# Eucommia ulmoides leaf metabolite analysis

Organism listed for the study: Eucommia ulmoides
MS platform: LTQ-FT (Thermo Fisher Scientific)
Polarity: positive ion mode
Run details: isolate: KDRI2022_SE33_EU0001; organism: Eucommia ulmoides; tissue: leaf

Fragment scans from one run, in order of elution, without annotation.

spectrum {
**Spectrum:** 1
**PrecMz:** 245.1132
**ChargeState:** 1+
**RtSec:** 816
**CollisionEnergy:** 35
peak_mz|RA
145.0911|2
146.0628|4
163.0511|100
}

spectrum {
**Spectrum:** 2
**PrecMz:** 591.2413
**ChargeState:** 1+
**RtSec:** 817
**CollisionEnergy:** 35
peak_mz|RA
305.1122|13
379.1987|14
411.1782|12
476.2668|14
493.1577|26
495.0665|20
531.2248|11
571.2577|23
573.1826|100
579.9857|23
}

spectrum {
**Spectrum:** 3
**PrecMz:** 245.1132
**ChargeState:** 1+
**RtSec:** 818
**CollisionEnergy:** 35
peak_mz|RA
145.0497|2
146.1261|4
163.0826|100
}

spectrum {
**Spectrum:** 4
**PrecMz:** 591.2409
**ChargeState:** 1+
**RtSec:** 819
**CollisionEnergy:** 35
peak_mz|RA
348.1470|5
385.2209|7
394.6938|8
429.1472|13
542.1233|8
545.0918|7
554.8528|13
559.3756|16
570.9971|9
573.1362|100
}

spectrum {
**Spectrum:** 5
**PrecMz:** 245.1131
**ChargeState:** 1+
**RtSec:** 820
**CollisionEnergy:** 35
peak_mz|RA
145.0909|2
146.1445|4
163.0603|100
}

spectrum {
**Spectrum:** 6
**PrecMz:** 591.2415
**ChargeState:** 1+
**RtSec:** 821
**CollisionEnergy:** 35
peak_mz|RA
403.1329|10
423.1441|10
429.1070|19
462.2814|8
473.1515|12
491.3499|10
493.3074|23
531.3618|11
537.3649|13
573.0845|100
}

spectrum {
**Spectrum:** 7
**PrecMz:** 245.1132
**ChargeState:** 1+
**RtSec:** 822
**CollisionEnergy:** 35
peak_mz|RA
145.0868|2
146.0943|5
163.0796|100
}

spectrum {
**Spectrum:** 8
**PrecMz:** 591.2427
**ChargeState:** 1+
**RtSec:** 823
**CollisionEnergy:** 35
peak_mz|RA
195.0247|15
304.9349|16
367.9387|13
402.7319|17
429.2888|16
493.3528|18
511.3250|11
555.3193|13
573.1584|100
582.4709|14
}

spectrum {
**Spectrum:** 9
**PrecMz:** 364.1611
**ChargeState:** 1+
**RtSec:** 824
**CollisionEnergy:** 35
peak_mz|RA
147.0211|9
149.0698|46
167.1074|56
283.0771|4
293.1541|28
310.9810|100
328.1861|28
328.8456|88
346.0529|12
346.7504|8
}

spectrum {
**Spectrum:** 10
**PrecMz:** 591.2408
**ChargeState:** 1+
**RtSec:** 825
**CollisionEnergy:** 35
peak_mz|RA
367.0594|17
379.1711|48
385.3616|21
395.1640|19
476.1871|25
493.1650|36
559.4713|38
573.2103|100
576.5001|16
577.3777|14
}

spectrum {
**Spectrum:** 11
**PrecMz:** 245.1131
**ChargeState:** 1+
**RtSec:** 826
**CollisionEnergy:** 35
peak_mz|RA
145.0845|2
146.0649|4
163.0871|100
}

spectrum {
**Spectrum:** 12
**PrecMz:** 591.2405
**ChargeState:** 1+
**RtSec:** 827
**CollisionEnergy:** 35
peak_mz|RA
349.3960|24
356.7088|33
379.2736|63
393.1582|22
395.3194|34
397.6957|19
489.2413|25
531.1312|17
573.1830|100
574.0799|37
}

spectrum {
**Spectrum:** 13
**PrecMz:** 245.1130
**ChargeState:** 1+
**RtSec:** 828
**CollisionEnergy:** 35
peak_mz|RA
145.0963|2
146.1185|4
163.0361|100
}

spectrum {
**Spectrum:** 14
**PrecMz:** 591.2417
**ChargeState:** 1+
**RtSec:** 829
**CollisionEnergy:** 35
peak_mz|RA
244.9659|41
267.1860|40
274.2583|24
393.3812|50
395.1662|70
438.9199|26
529.7115|24
559.3033|41
563.3123|24
572.9638|100
}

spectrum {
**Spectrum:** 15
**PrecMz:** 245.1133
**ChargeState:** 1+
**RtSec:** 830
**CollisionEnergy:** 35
peak_mz|RA
145.0769|2
146.1301|4
163.0835|100
}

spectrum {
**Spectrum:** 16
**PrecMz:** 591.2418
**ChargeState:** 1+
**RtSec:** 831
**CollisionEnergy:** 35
peak_mz|RA
259.0730|26
379.2819|61
428.9466|100
491.3019|33
520.3890|41
532.2469|58
546.4774|29
559.5818|43
573.2689|50
574.3716|61
}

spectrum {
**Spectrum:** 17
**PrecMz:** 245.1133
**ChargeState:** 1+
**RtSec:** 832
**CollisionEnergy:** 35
peak_mz|RA
145.0787|2
146.1250|4
163.0478|100
}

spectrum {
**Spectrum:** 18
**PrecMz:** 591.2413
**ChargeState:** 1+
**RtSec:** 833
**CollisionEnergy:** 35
peak_mz|RA
245.0911|36
347.0014|41
379.1526|83
393.2993|35
429.3519|21
446.3608|69
529.4310|100
562.0148|43
570.8721|40
573.0477|78
}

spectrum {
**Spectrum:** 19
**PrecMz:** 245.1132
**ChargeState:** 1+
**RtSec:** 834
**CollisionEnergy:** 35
peak_mz|RA
145.0835|2
146.1458|4
163.0451|100
}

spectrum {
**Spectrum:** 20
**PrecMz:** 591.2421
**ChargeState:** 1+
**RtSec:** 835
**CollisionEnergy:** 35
peak_mz|RA
245.0388|81
252.1820|49
329.0900|88
348.3605|100
363.4043|40
372.4113|57
380.2995|57
395.2529|43
429.9386|39
531.3789|72
}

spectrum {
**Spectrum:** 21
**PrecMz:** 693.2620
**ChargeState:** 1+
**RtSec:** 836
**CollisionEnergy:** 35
peak_mz|RA
365.1850|15
369.4308|12
450.3214|10
509.2031|66
510.3435|11
527.2839|100
528.2352|12
531.2321|33
569.2015|23
573.1575|11
}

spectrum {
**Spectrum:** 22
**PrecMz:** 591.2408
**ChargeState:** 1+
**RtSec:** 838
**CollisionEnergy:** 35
peak_mz|RA
239.2608|19
267.3144|21
372.2697|30
379.2827|100
395.4805|19
411.4918|46
493.3220|75
531.0506|46
559.3431|32
574.0139|22
}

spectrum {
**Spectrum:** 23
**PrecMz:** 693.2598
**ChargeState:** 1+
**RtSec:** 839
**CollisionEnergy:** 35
peak_mz|RA
203.1266|9
259.0822|16
365.1945|25
509.3766|35
513.3594|73
527.2546|20
528.2425|17
531.1518|100
532.4081|16
633.4930|16
}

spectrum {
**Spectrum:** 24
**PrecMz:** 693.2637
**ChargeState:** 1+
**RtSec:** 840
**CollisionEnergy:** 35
peak_mz|RA
308.9330|25
347.3311|10
365.0822|25
513.0168|39
527.2731|100
531.7028|26
604.4783|20
617.5397|8
667.3431|27
674.5545|21
}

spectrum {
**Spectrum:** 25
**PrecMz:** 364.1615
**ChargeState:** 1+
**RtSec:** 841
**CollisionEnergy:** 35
peak_mz|RA
149.0990|49
167.0346|67
283.0450|6
293.1248|27
310.3798|15
310.9839|84
328.1258|26
328.9018|100
346.0978|13
346.7906|7
}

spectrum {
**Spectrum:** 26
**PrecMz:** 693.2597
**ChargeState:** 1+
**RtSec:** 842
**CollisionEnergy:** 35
peak_mz|RA
265.2971|24
297.9817|21
311.8280|22
432.4823|26
510.3693|22
513.3666|40
531.1133|100
558.7772|41
638.9306|38
675.3854|35
}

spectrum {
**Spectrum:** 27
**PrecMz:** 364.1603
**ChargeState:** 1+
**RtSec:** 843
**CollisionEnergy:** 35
peak_mz|RA
131.1250|4
147.1382|4
149.1625|45
166.9658|61
283.0783|5
293.0365|24
310.9937|100
328.1636|27
328.8112|91
346.3773|20
}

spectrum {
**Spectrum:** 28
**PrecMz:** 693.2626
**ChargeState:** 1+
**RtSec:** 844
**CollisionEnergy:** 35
peak_mz|RA
365.2381|64
369.1928|100
527.4793|39
531.0564|69
564.5775|15
603.2498|40
633.2714|52
676.0809|15
}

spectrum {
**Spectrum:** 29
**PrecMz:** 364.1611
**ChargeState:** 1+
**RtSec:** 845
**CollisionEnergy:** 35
peak_mz|RA
131.0842|4
147.0476|6
149.1132|45
167.0263|59
283.0427|5
293.0729|22
311.1540|68
327.9987|13
328.7599|100
346.3554|17
}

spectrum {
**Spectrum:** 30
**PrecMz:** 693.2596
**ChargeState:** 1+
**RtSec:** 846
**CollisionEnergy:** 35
peak_mz|RA
308.3835|27
365.3853|28
411.2387|91
491.3558|15
510.4714|26
531.3235|100
574.3462|22
634.2134|15
}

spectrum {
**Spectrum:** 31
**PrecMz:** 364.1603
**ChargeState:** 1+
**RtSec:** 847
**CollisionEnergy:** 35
peak_mz|RA
147.0769|6
149.0546|47
166.9647|62
283.0471|5
293.1431|24
310.3580|14
311.0916|86
328.0157|23
328.9009|100
346.3761|19
}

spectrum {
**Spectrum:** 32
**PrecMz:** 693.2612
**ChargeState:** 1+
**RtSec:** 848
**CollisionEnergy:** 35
peak_mz|RA
291.3000|48
315.3669|48
441.1737|20
481.2706|22
497.4464|35
531.3522|100
589.2159|40
632.3898|12
657.4215|35
}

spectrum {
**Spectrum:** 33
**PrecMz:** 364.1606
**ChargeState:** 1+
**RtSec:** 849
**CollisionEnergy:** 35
peak_mz|RA
147.0911|5
149.0295|40
166.9948|55
283.0649|5
293.1637|21
310.8849|87
327.8868|7
328.8299|100
346.0794|11
346.7916|6
}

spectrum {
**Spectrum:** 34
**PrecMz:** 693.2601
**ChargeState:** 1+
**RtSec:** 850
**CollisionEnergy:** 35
peak_mz|RA
269.2857|41
347.1320|15
442.8638|51
472.4454|72
513.0131|32
633.3748|100
636.3345|69
647.2488|81
}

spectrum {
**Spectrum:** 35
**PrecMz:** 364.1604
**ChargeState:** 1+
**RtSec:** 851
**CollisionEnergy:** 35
peak_mz|RA
147.0864|5
149.0576|46
167.1041|53
283.1806|5
293.1374|24
310.9360|96
327.9534|20
328.7455|100
346.0610|13
346.8438|9
}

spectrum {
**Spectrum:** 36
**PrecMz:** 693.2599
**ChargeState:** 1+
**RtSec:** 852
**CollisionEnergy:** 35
peak_mz|RA
365.0787|100
423.3246|64
445.2817|46
513.1855|42
527.1695|50
530.8095|64
532.3410|52
573.3423|33
647.2820|40
648.5992|48
}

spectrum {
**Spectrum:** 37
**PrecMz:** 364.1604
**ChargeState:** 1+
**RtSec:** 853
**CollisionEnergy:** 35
peak_mz|RA
121.1336|4
147.0565|6
149.1078|48
167.0437|65
283.1386|5
293.0587|24
311.0335|85
328.1541|28
328.8015|100
346.4257|20
}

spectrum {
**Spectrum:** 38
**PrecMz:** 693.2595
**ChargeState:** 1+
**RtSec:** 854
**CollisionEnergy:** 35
peak_mz|RA
333.1804|79
365.3804|55
436.3538|84
527.1341|39
555.2164|46
603.1561|100
}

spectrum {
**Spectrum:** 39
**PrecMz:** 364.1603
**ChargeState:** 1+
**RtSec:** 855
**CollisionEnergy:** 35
peak_mz|RA
121.1235|4
147.1031|6
149.1217|47
167.1043|56
283.1400|5
293.0797|25
311.1374|67
328.0411|19
328.8831|100
346.3418|22
}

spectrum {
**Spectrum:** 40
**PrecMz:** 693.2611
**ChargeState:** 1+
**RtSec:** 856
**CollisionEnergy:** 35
peak_mz|RA
202.9807|62
347.3629|41
471.2473|67
477.8685|39
510.1418|80
514.4634|25
527.4764|100
559.6382|33
}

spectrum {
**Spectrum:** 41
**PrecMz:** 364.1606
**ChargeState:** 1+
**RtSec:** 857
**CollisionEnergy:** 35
peak_mz|RA
147.0184|5
149.0269|45
166.9878|57
283.1329|4
293.0637|24
310.9086|94
328.0399|14
328.7413|100
346.0639|14
346.8432|6
}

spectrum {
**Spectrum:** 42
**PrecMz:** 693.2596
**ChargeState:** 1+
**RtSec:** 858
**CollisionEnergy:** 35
peak_mz|RA
259.3227|46
347.0287|42
348.1191|20
365.0771|63
479.4284|18
496.2333|26
527.3533|100
531.1758|57
535.5426|17
637.1324|23
}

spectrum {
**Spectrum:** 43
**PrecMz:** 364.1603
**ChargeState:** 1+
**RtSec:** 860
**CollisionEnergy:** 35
peak_mz|RA
147.0896|5
149.0573|41
167.0535|56
293.1283|23
310.3823|14
310.9846|77
328.0381|12
328.7693|100
346.0476|11
346.7558|8
}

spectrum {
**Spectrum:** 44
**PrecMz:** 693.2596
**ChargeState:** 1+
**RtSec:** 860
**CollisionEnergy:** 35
peak_mz|RA
369.2323|33
424.2510|8
513.2023|28
525.4802|8
527.2026|100
531.3528|17
532.3541|41
563.4422|23
603.1084|15
635.1635|30
}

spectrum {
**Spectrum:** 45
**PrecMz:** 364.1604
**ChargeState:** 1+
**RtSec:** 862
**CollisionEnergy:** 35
peak_mz|RA
147.0838|6
149.0305|46
166.9721|61
283.1748|6
293.0630|24
310.9377|95
328.0632|16
328.7611|100
346.1720|8
346.7969|6
}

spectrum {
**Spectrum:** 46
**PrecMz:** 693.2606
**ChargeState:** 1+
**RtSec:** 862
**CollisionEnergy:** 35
peak_mz|RA
347.1820|28
365.2252|38
477.4324|45
509.3370|43
513.2294|27
527.4428|100
531.1277|76
532.4043|24
633.1465|24
676.4090|57
}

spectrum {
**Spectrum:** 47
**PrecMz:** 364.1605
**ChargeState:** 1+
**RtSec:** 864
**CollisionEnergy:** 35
peak_mz|RA
121.1122|3
147.0864|7
149.0934|49
166.9753|62
184.0510|4
283.0788|4
293.1493|24
310.9355|100
328.1073|29
328.8373|94
}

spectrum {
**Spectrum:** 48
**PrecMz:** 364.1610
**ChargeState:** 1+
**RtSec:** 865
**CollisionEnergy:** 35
peak_mz|RA
147.0050|4
149.0338|41
166.9754|59
293.1303|22
310.3462|13
311.0174|78
327.8042|7
328.7763|100
345.9608|14
346.7238|6
}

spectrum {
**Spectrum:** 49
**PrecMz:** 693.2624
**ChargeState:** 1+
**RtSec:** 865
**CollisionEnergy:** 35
peak_mz|RA
302.9703|11
341.2872|8
347.1541|10
365.3411|21
510.3494|18
514.5568|16
527.3890|100
528.3243|13
595.4363|5
605.3566|6
}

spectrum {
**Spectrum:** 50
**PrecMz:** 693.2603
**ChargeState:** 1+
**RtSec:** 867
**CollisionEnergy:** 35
peak_mz|RA
365.3673|34
369.2978|25
509.3171|26
513.1849|52
527.1771|100
531.0702|24
603.5075|24
631.3842|17
633.2187|36
675.5424|28
}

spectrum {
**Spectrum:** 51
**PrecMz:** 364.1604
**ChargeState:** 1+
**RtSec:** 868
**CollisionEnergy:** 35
peak_mz|RA
147.0385|6
149.1111|44
167.0594|59
283.1927|5
293.1171|20
310.9048|94
328.0508|19
328.8918|100
346.1496|13
346.8405|6
}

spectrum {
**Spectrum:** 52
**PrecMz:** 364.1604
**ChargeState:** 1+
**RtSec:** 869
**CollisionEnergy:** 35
peak_mz|RA
147.0961|5
149.0756|41
166.9524|54
184.1177|4
283.1963|5
293.1039|23
310.8925|94
327.9695|11
328.7661|100
346.3623|17
}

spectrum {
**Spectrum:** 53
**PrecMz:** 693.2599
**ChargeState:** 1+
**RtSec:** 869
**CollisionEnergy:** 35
peak_mz|RA
301.2666|30
347.2214|21
365.1794|74
366.3157|19
423.1166|18
475.5825|19
527.2527|56
531.2645|100
633.4921|37
665.3548|26
}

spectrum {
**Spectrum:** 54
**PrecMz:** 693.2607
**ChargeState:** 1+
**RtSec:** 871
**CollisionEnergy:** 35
peak_mz|RA
348.1977|37
365.2458|95
369.2432|100
471.3294|40
493.4644|25
509.3034|78
513.5844|53
527.4047|66
633.1226|38
675.3312|78
}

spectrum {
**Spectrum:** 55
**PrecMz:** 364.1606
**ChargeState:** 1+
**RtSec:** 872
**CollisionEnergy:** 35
peak_mz|RA
147.0652|7
149.1209|47
166.9824|63
293.1124|26
310.2821|12
311.0987|90
328.1257|27
328.8158|100
346.1020|9
346.7180|10
}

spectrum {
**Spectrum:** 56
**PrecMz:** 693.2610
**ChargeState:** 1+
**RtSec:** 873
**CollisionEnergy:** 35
peak_mz|RA
259.3112|88
338.1107|82
512.9600|24
525.7504|26
527.3221|56
573.2835|100
637.2967|43
675.4559|28
}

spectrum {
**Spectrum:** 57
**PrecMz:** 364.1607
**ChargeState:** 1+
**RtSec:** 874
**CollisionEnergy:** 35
peak_mz|RA
147.1298|5
149.1412|49
166.9601|59
283.1774|5
293.1435|26
310.9122|100
328.0684|21
328.7708|99
346.0780|13
346.8785|6
}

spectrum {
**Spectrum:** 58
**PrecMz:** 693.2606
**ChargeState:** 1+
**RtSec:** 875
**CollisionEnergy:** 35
peak_mz|RA
495.0984|100
513.4207|40
}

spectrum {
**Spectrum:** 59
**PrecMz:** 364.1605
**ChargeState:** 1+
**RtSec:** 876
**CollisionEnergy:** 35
peak_mz|RA
147.0087|6
149.0724|44
166.9849|55
283.1986|4
293.1580|24
310.9044|90
327.6859|7
328.7682|100
346.1816|11
346.8685|7
}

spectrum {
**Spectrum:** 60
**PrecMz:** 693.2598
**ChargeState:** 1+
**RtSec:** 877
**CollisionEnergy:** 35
peak_mz|RA
365.3557|38
423.2643|80
461.9638|15
467.1418|33
508.9460|52
513.1117|44
526.9962|100
}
